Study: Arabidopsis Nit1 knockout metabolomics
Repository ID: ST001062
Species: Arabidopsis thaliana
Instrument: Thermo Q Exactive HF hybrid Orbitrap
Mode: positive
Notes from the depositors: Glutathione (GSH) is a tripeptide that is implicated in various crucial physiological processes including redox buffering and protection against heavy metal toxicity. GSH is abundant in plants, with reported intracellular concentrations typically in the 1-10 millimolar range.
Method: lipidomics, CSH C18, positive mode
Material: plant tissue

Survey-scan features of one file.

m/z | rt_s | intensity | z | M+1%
646.4847 | 175 | 5.9e5 | 1 | 44
324.2173 | 175 | 3.6e6 | 1 | 20
256.2275 | 175 | 6.9e5 | - | -
829.5076 | 175 | 6.0e5 | 1 | 57
801.4782 | 176 | 4.4e6 | 1 | 51
583.4372 | 176 | 3.6e6 | 1 | 35
780.5271 | 176 | 3.2e6 | 1 | 48
301.1413 | 176 | 3.0e6 | 1 | 17
796.5213 | 176 | 2.7e6 | 1 | 47
802.5238 | 176 | 2.2e6 | 1 | 43
745.4900 | 176 | 2.1e6 | 1 | 39
760.4771 | 176 | 1.2e6 | - | -
808.5588 | 176 | 8.3e5 | 1 | 54
326.3057 | 177 | 1.5e6 | 1 | 22
439.3578 | 177 | 5.4e5 | 1 | 28
283.2635 | 178 | 2.6e6 | 1 | 21
300.2900 | 178 | 6.5e5 | - | -
328.3214 | 178 | 5.7e5 | - | -
600.4168 | 178 | 3.4e6 | - | -
778.5112 | 178 | 3.1e6 | 1 | 40
794.5347 | 178 | 2.4e6 | 1 | 47
850.5217 | 178 | 2.2e6 | 1 | 45
599.4092 | 178 | 1.2e6 | - | -
150.3535 | 178 | 1.2e6 | - | -
334.3107 | 178 | 1.1e6 | 1 | 24
181.1224 | 178 | 1.0e6 | - | -
150.3575 | 178 | 8.0e5 | - | -
761.4835 | 178 | 6.4e5 | 1 | 45
491.3524 | 178 | 5.4e5 | 1 | 34
473.4320 | 178 | 1.9e6 | 1 | 27
227.2120 | 178 | 1.5e6 | - | -
430.3644 | 178 | 1.5e6 | 1 | 27
208.1699 | 178 | 1.3e6 | - | -
211.1696 | 178 | 1.3e6 | - | -
193.1589 | 178 | 1.2e6 | 1 | 15
209.1540 | 178 | 1.1e6 | - | -
175.1484 | 178 | 7.5e5 | - | -
599.4338 | 178 | 6.1e5 | - | -
173.1327 | 178 | 6.1e5 | - | -
771.6467 | 178 | 6.1e5 | - | -
181.1588 | 178 | 5.6e5 | - | -
581.4212 | 178 | 5.6e5 | 1 | 45
250.1781 | 179 | 7.1e5 | - | -
743.4508 | 179 | 6.0e5 | - | -
310.3108 | 179 | 5.4e5 | - | -
1154.0041 | 180 | 4.1e6 | 3 | 190
466.3746 | 180 | 8.0e5 | - | -
345.3003 | 180 | 4.4e6 | 1 | 24
362.3268 | 180 | 3.5e6 | 1 | 21
796.5198 | 180 | 1.7e6 | 1 | 58
991.5617 | 180 | 1.0e6 | 1 | 55
976.5694 | 180 | 9.8e5 | 1 | 33
986.6062 | 180 | 8.6e5 | 1 | 58
327.2898 | 180 | 8.3e5 | - | -
970.6103 | 180 | 7.6e5 | 1 | 53
711.5758 | 180 | 6.9e5 | 1 | 52
435.2701 | 180 | 6.5e5 | 1 | 34
611.4677 | 180 | 6.5e5 | 1 | 38
284.2950 | 181 | 1.6e6 | 1 | 17
792.5187 | 181 | 1.3e6 | 1 | 46
141.0006 | 181 | 3.2e6 | - | -
544.3641 | 181 | 5.5e5 | 1 | 42
214.0803 | 182 | 1.3e6 | - | -
334.3107 | 182 | 5.4e5 | - | -
815.4926 | 182 | 5.2e6 | 1 | 50
801.4780 | 182 | 3.1e6 | 1 | 47
810.5320 | 182 | 2.7e6 | 1 | 52
975.5659 | 182 | 2.0e6 | - | -
830.4566 | 182 | 1.4e6 | 1 | 44
829.5071 | 182 | 9.3e5 | 1 | 51
845.5038 | 182 | 5.8e5 | 1 | 63
196.6193 | 182 | 5.3e5 | - | -
973.5508 | 182 | 1.8e6 | 1 | 56
736.4778 | 182 | 6.5e5 | 1 | 40
1059.8448 | 182 | 6.3e5 | - | -
968.5953 | 182 | 5.8e5 | 1 | 67
780.5266 | 183 | 3.5e6 | 1 | 42
583.4372 | 183 | 3.3e6 | 1 | 40
827.4924 | 183 | 1.1e6 | - | -
745.4896 | 183 | 1.1e6 | - | -
746.4935 | 183 | 8.7e5 | - | -
748.4761 | 183 | 8.3e5 | 1 | 54
1060.0963 | 183 | 7.7e5 | 2 | 64
522.4005 | 183 | 7.2e5 | 1 | 32
778.5108 | 184 | 1.7e6 | 1 | 40
796.5518 | 184 | 1.0e6 | 1 | 52
181.1224 | 184 | 1.0e6 | 1 | 13
467.2798 | 184 | 7.9e5 | 1 | 32
150.3535 | 184 | 6.2e5 | - | -
1076.9010 | 185 | 3.9e6 | 3 | 192
828.4969 | 185 | 5.5e5 | - | -
311.2372 | 185 | 4.2e6 | 1 | 21
600.4166 | 185 | 2.2e6 | - | -
1084.2296 | 185 | 7.1e5 | 3 | 193
1060.3469 | 185 | 6.8e5 | - | -
854.5552 | 185 | 6.8e5 | 1 | 44
455.3348 | 186 | 5.5e6 | 1 | 24
450.3794 | 186 | 1.8e6 | 1 | 28
599.4100 | 186 | 1.5e6 | - | -
781.5297 | 186 | 1.3e6 | - | -
579.4272 | 186 | 6.1e5 | 2 | 45
607.2928 | 186 | 6.0e5 | 1 | 30
415.3422 | 186 | 5.8e5 | - | -
379.2634 | 186 | 1.9e6 | 1 | 30
363.2686 | 186 | 8.3e5 | 1 | 26
557.4136 | 186 | 6.8e5 | - | -
741.4712 | 186 | 5.7e5 | 1 | 35
302.1447 | 187 | 5.9e5 | - | -
815.4929 | 187 | 2.6e6 | 1 | 42
810.5365 | 187 | 1.4e6 | 1 | 40
437.3422 | 187 | 8.4e5 | 1 | 29
440.7890 | 187 | 6.5e5 | 2 | 63
420.3688 | 188 | 9.8e5 | 1 | 28
366.2643 | 188 | 7.8e5 | - | -
441.3942 | 188 | 2.3e6 | 1 | 30
489.2805 | 188 | 1.6e6 | - | -
481.3868 | 188 | 1.3e6 | - | -
403.3423 | 188 | 8.3e5 | 1 | 17
641.4036 | 188 | 7.5e5 | 1 | 45
754.4667 | 189 | 1.8e6 | 1 | 40
479.2515 | 189 | 1.4e6 | - | -
567.4207 | 189 | 1.2e6 | 1 | 40
811.4983 | 189 | 1.1e6 | 1 | 82
788.5437 | 189 | 1.1e6 | 1 | 45
636.4483 | 189 | 9.4e5 | 1 | 40
216.0947 | 189 | 7.8e5 | - | -
708.5185 | 189 | 1.0e6 | - | -
650.4641 | 189 | 5.8e5 | 1 | 52
770.5339 | 189 | 5.4e5 | 1 | 43
778.5104 | 190 | 2.5e6 | 1 | 40
819.5968 | 190 | 5.7e6 | 1 | 50
826.5605 | 190 | 4.1e6 | 1 | 43
437.2668 | 190 | 4.0e6 | 1 | 27
600.4175 | 190 | 3.8e6 | - | -
1148.6717 | 190 | 1.5e6 | 3 | 207
485.3612 | 190 | 8.1e5 | 1 | 38
786.5289 | 190 | 7.0e5 | 1 | 40
463.3789 | 190 | 6.8e5 | - | -
350.2546 | 190 | 9.5e5 | - | -
527.3374 | 190 | 7.7e5 | 1 | 36
814.5575 | 190 | 5.7e5 | - | -
826.5207 | 191 | 1.9e6 | 1 | 50
844.4980 | 191 | 8.8e5 | - | -
567.4418 | 191 | 5.9e5 | - | -
428.7890 | 191 | 6.2e5 | 2 | 48
849.4537 | 191 | 5.5e5 | - | -
852.5763 | 192 | 2.5e6 | 1 | 56
359.3160 | 192 | 1.7e6 | 1 | 27
206.0896 | 192 | 7.0e5 | - | -
787.4959 | 192 | 3.2e6 | 1 | 48
822.5659 | 192 | 1.3e6 | 1 | 45
341.3056 | 192 | 7.7e5 | - | -
803.4935 | 192 | 7.0e5 | - | -
332.2928 | 192 | 6.0e5 | - | -
828.4942 | 193 | 2.4e6 | - | -
150.3536 | 193 | 7.0e5 | - | -
833.4492 | 193 | 6.8e5 | - | -
796.5496 | 193 | 5.6e6 | 1 | 43
666.4716 | 193 | 3.5e6 | 1 | 40
688.4538 | 193 | 1.2e6 | 1 | 48
781.5298 | 193 | 9.7e5 | 1 | 40
325.2209 | 193 | 5.5e5 | - | -
301.1412 | 193 | 2.0e6 | 1 | 22
436.3425 | 193 | 1.5e6 | 1 | 28
413.2667 | 193 | 1.4e6 | 1 | 33
722.4771 | 193 | 9.2e5 | - | -
818.5295 | 193 | 7.7e5 | 1 | 40
830.5554 | 194 | 2.6e6 | 1 | 49
975.5654 | 194 | 8.9e5 | 1 | 62
973.5510 | 194 | 7.8e5 | 1 | 52
922.5785 | 194 | 7.1e5 | 1 | 51
565.4045 | 194 | 6.0e5 | 1 | 47
850.5881 | 194 | 5.3e5 | - | -
141.0006 | 194 | 3.6e6 | - | -
181.1224 | 194 | 1.9e6 | 1 | 11
806.4568 | 194 | 1.3e6 | 1 | 45
441.7967 | 194 | 1.3e6 | 2 | 54
214.1020 | 194 | 1.1e6 | - | -
433.7994 | 194 | 1.1e6 | 2 | 34
214.0994 | 194 | 8.3e5 | - | -
410.7784 | 194 | 7.9e5 | 2 | 47
441.3734 | 194 | 6.9e5 | - | -
281.1653 | 194 | 6.4e5 | - | -
214.0743 | 194 | 5.4e5 | - | -
783.4665 | 195 | 4.4e6 | - | -
819.4432 | 195 | 3.9e6 | 1 | 41
778.5096 | 195 | 2.1e6 | 1 | 44
1071.5691 | 195 | 1.4e6 | 3 | 151
527.3375 | 195 | 1.2e6 | 1 | 28
786.5289 | 195 | 1.1e6 | 1 | 46
190.6196 | 195 | 9.6e5 | - | -
190.6251 | 195 | 6.2e5 | - | -
362.3420 | 195 | 6.1e5 | - | -
822.4442 | 195 | 6.0e5 | - | -
827.4927 | 195 | 5.8e5 | - | -
794.5339 | 196 | 5.6e6 | 1 | 51
812.5449 | 196 | 4.4e6 | 1 | 45
584.4191 | 196 | 3.7e6 | - | -
848.5809 | 196 | 3.5e6 | 1 | 52
829.5093 | 196 | 2.8e6 | 1 | 47
810.5285 | 196 | 2.7e6 | 1 | 38
814.4836 | 196 | 2.1e6 | 1 | 56
820.5500 | 196 | 1.5e6 | 1 | 50
298.3109 | 196 | 1.5e6 | - | -
822.5261 | 196 | 1.3e6 | 1 | 48
156.1133 | 196 | 1.2e6 | - | -
842.5615 | 196 | 9.3e5 | - | -
506.3397 | 196 | 9.1e5 | - | -
600.4173 | 196 | 5.6e6 | - | -
489.3133 | 196 | 2.0e6 | - | -
599.4105 | 196 | 1.3e6 | - | -
365.3237 | 196 | 1.1e6 | - | -
372.2935 | 196 | 5.9e5 | - | -
780.5254 | 196 | 4.2e6 | 1 | 54
682.4668 | 196 | 2.6e6 | 1 | 32
557.4436 | 196 | 1.9e6 | 2 | 66
285.2790 | 196 | 1.3e6 | - | -
736.5980 | 196 | 1.2e6 | 2 | 95
249.2580 | 196 | 9.1e5 | - | -
660.4610 | 196 | 6.6e5 | - | -
970.6099 | 196 | 5.7e5 | 1 | 38
184.8984 | 196 | 5.4e5 | - | -
773.5198 | 197 | 3.7e6 | 1 | 45
589.4106 | 197 | 3.1e6 | 1 | 37
772.5116 | 197 | 1.5e6 | - | -
757.4661 | 197 | 8.5e5 | - | -
284.2952 | 197 | 5.9e5 | - | -
806.5356 | 197 | 5.3e6 | 1 | 50
776.5085 | 197 | 3.1e6 | 1 | 50
629.4029 | 197 | 1.8e6 | 1 | 36
790.5587 | 197 | 1.5e6 | - | -
335.2586 | 197 | 1.0e6 | - | -
420.2899 | 197 | 5.5e5 | - | -
787.4965 | 198 | 1.4e6 | - | -
758.4729 | 198 | 1.2e6 | - | -
759.4798 | 198 | 1.0e6 | - | -
744.5183 | 198 | 7.9e5 | - | -
214.1095 | 198 | 6.4e5 | - | -
304.2641 | 198 | 5.3e5 | - | -
798.5660 | 198 | 2.5e6 | 1 | 58
262.2532 | 198 | 3.4e6 | 1 | 20
567.4205 | 198 | 2.3e6 | 1 | 46
856.5715 | 198 | 1.2e6 | 1 | 66
449.2857 | 198 | 7.8e5 | - | -
358.3085 | 198 | 6.8e5 | - | -
627.4631 | 198 | 6.1e5 | 1 | 56
256.2276 | 198 | 5.4e5 | - | -
818.4756 | 199 | 1.7e6 | - | -
819.4425 | 199 | 1.4e6 | 1 | 55
814.4860 | 199 | 5.5e5 | - | -
441.7969 | 200 | 1.0e6 | 2 | 70
628.1956 | 200 | 3.7e6 | 1 | 55
730.4667 | 200 | 3.3e6 | 1 | 41
882.5867 | 200 | 2.5e6 | 1 | 59
788.5446 | 200 | 1.9e6 | 1 | 41
815.5288 | 200 | 1.3e6 | 1 | 48
607.4193 | 200 | 9.1e5 | 1 | 35
302.1449 | 200 | 8.3e5 | - | -
752.4484 | 200 | 7.9e5 | - | -
866.5923 | 200 | 6.8e5 | 1 | 40
425.3420 | 200 | 5.3e5 | - | -
843.5241 | 201 | 2.5e6 | 1 | 51
838.5678 | 201 | 9.2e5 | 1 | 60
826.5234 | 201 | 7.9e5 | 1 | 47
399.2511 | 201 | 4.2e6 | 1 | 25
422.3269 | 201 | 2.7e6 | 1 | 26
177.0913 | 201 | 2.3e6 | 1 | 12
255.2321 | 201 | 1.8e6 | 1 | 16
377.2692 | 201 | 1.1e6 | 1 | 29
479.3527 | 201 | 2.5e6 | 1 | 34
413.3418 | 201 | 1.5e6 | 1 | 27
312.3265 | 201 | 1.5e6 | 1 | 20
519.3454 | 201 | 6.7e5 | 1 | 36
542.4216 | 201 | 5.4e5 | - | -
401.3419 | 202 | 1.1e6 | 1 | 30
1007.5558 | 202 | 8.6e5 | 1 | 57
324.2173 | 202 | 3.6e6 | 1 | 18
817.4721 | 202 | 3.4e6 | - | -
301.1414 | 203 | 4.3e6 | - | -
420.7733 | 203 | 6.7e5 | 2 | 58
824.5424 | 203 | 5.4e5 | 1 | 49
427.7993 | 203 | 1.1e6 | 2 | 44
686.4765 | 203 | 5.6e5 | 1 | 36
854.5921 | 204 | 4.0e6 | 1 | 53
798.5647 | 204 | 2.6e6 | 1 | 49
840.5400 | 204 | 2.2e6 | 1 | 44
814.5605 | 204 | 1.9e6 | 1 | 45
256.2276 | 204 | 9.5e5 | - | -
765.4563 | 204 | 8.5e5 | 1 | 45
681.4955 | 204 | 8.0e5 | 2 | 97
820.5485 | 204 | 8.0e5 | 1 | 43
876.5736 | 204 | 7.3e5 | 1 | 55
1093.5937 | 204 | 6.0e5 | - | -
583.4156 | 205 | 8.8e5 | - | -
366.2642 | 205 | 8.6e5 | - | -
776.5087 | 205 | 8.5e5 | 1 | 52
258.0979 | 205 | 5.5e5 | - | -
830.5109 | 205 | 1.2e6 | 1 | 61
659.4825 | 205 | 9.5e5 | 2 | 75
846.5138 | 205 | 9.0e5 | - | -
312.3264 | 205 | 7.8e5 | - | -
851.4702 | 205 | 6.4e5 | - | -
336.2326 | 205 | 5.4e5 | - | -
772.5496 | 206 | 4.7e6 | 1 | 44
637.9706 | 206 | 8.2e5 | - | -
789.5130 | 206 | 5.6e6 | 1 | 49
141.0006 | 206 | 3.8e6 | - | -
442.8048 | 206 | 1.3e6 | 2 | 54
214.1016 | 206 | 1.2e6 | - | -
434.8066 | 206 | 1.0e6 | 2 | 40
462.3433 | 206 | 9.0e5 | - | -
159.0305 | 206 | 8.0e5 | - | -
324.3266 | 206 | 5.4e5 | - | -
796.5498 | 206 | 3.0e6 | 1 | 54
850.5961 | 206 | 3.0e6 | 1 | 44
137.8570 | 206 | 3.0e6 | - | -
549.4108 | 206 | 2.9e6 | - | -
784.5580 | 206 | 2.2e6 | 1 | 55
138.1044 | 206 | 1.9e6 | - | -
550.4136 | 206 | 1.7e6 | - | -
730.4667 | 206 | 1.2e6 | 1 | 32
587.4673 | 206 | 1.1e6 | 1 | 35
411.7864 | 206 | 9.8e5 | - | -
615.4569 | 206 | 7.6e5 | - | -
165.0701 | 206 | 5.4e5 | - | -
533.4146 | 207 | 5.6e6 | 1 | 45
459.3624 | 207 | 4.6e6 | 1 | 29
137.8536 | 207 | 4.5e6 | - | -
788.5445 | 207 | 3.3e6 | 1 | 42
167.0340 | 207 | 3.1e6 | - | -
345.2582 | 207 | 3.1e6 | 1 | 18
492.4043 | 207 | 3.0e6 | - | -
307.2424 | 207 | 2.7e6 | 1 | 29
429.3159 | 207 | 2.0e6 | 1 | 32
627.4778 | 207 | 1.9e6 | 1 | 47
261.1488 | 207 | 1.8e6 | - | -
121.0286 | 207 | 1.5e6 | - | -
875.6318 | 207 | 1.5e6 | 2 | 160
822.5658 | 207 | 1.4e6 | 1 | 67
209.0810 | 207 | 1.4e6 | - | -
138.1078 | 207 | 1.3e6 | - | -
471.3625 | 207 | 1.3e6 | - | -
175.1484 | 207 | 1.1e6 | - | -
191.0705 | 207 | 1.0e6 | - | -
1119.8542 | 207 | 1.0e6 | 1 | 88
823.5204 | 207 | 9.9e5 | 1 | 23
321.2580 | 207 | 8.1e5 | - | -
128.0621 | 207 | 8.1e5 | - | -
411.3052 | 207 | 7.6e5 | - | -
464.3737 | 207 | 7.5e5 | - | -
193.1589 | 207 | 7.4e5 | - | -
333.2579 | 207 | 6.9e5 | - | -
459.3231 | 207 | 6.6e5 | - | -
141.0699 | 207 | 6.0e5 | - | -
595.4158 | 207 | 5.7e5 | - | -
145.1013 | 207 | 5.6e5 | - | -
157.1014 | 207 | 5.3e5 | - | -
201.1640 | 207 | 5.3e5 | - | -
591.4175 | 208 | 4.9e6 | 2 | 43
812.5452 | 208 | 3.2e6 | 1 | 54
435.3221 | 208 | 1.5e6 | 1 | 31
834.5271 | 208 | 1.4e6 | - | -
953.5814 | 208 | 1.2e6 | - | -
593.4438 | 208 | 1.0e6 | - | -
300.1449 | 208 | 1.0e6 | - | -
792.5177 | 208 | 8.3e5 | - | -
341.2844 | 208 | 7.8e5 | - | -
336.3265 | 208 | 5.3e5 | - | -
811.4973 | 208 | 4.0e6 | 1 | 54
424.7941 | 208 | 2.4e6 | 2 | 49
794.5330 | 208 | 1.9e6 | 1 | 42
815.5268 | 208 | 9.9e5 | - | -
787.4979 | 208 | 9.7e5 | - | -
571.9321 | 208 | 7.3e5 | - | -
406.7756 | 208 | 5.7e5 | - | -
259.1907 | 208 | 5.7e6 | 1 | 17
770.5335 | 208 | 3.7e6 | 1 | 50
394.3016 | 208 | 2.5e6 | - | -
813.5115 | 208 | 2.2e6 | 1 | 53
129.0553 | 208 | 1.7e6 | - | -
354.3370 | 208 | 1.4e6 | 1 | 23
241.1799 | 208 | 1.4e6 | - | -
472.4366 | 208 | 1.3e6 | 1 | 27
883.4624 | 208 | 1.1e6 | - | -
456.3691 | 208 | 7.5e5 | - | -
724.4920 | 208 | 6.8e5 | - | -
147.0654 | 208 | 6.3e5 | - | -
409.2724 | 208 | 5.7e5 | - | -
848.5811 | 209 | 3.8e6 | 1 | 50
861.4803 | 209 | 2.9e6 | 1 | 53
798.5643 | 209 | 2.8e6 | - | -
806.5364 | 209 | 1.9e6 | 1 | 47
584.4219 | 209 | 1.4e6 | - | -
444.4053 | 209 | 7.8e5 | - | -
824.5417 | 209 | 7.4e5 | 1 | 53
762.5167 | 209 | 5.9e5 | - | -
549.9186 | 209 | 5.6e5 | - | -
800.5758 | 209 | 5.4e5 | - | -
855.5032 | 209 | 2.6e6 | - | -
782.5415 | 209 | 1.6e6 | 1 | 60
